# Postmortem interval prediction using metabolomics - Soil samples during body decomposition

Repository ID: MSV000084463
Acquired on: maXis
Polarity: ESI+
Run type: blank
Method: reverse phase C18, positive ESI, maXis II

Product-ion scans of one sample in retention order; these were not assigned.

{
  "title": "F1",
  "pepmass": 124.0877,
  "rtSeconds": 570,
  "m_z": [102.052, 124.087],
  "relInt": [7, 100]
}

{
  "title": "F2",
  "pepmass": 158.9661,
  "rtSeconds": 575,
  "m_z": [90.980, 91.099, 91.117, 155.090, 158.966],
  "relInt": [100, 6, 5, 5, 32]
}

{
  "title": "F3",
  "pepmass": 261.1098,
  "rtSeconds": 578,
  "m_z": [90.974, 138.087, 259.130, 261.113],
  "relInt": [11, 5, 5, 100]
}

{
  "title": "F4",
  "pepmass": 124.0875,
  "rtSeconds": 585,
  "m_z": [123.905, 123.965, 124.048, 124.089],
  "relInt": [10, 17, 9, 100]
}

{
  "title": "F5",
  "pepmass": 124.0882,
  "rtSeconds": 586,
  "m_z": [123.093, 123.965, 124.089],
  "relInt": [25, 24, 100]
}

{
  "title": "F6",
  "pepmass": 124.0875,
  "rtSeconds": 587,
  "m_z": [123.964, 124.088, 124.196],
  "relInt": [14, 100, 3]
}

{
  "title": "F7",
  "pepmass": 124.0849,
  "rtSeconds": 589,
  "m_z": [123.087, 123.964, 124.067, 124.090],
  "relInt": [8, 15, 12, 100]
}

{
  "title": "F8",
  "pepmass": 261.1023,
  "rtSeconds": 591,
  "m_z": [260.204, 260.855, 261.042, 261.118],
  "relInt": [14, 8, 16, 100]
}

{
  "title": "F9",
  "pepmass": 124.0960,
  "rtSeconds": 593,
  "m_z": [123.094, 123.976, 124.039, 124.096],
  "relInt": [15, 13, 5, 100]
}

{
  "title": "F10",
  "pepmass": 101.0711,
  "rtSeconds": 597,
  "m_z": [100.116, 101.056, 101.071, 101.107],
  "relInt": [16, 24, 100, 4]
}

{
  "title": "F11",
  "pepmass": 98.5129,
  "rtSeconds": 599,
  "m_z": [87.003, 90.942, 96.003, 97.003],
  "relInt": [90, 69, 100, 74]
}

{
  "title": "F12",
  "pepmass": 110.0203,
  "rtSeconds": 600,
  "m_z": [82.013, 87.005, 87.986, 90.944, 93.062, 96.000, 98.018, 99.014, 99.950, 100.010, 108.011],
  "relInt": [5, 50, 6, 15, 3, 10, 36, 100, 21, 19, 10]
}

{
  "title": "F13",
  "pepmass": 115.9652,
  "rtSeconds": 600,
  "m_z": [106.908, 115.964],
  "relInt": [13, 100]
}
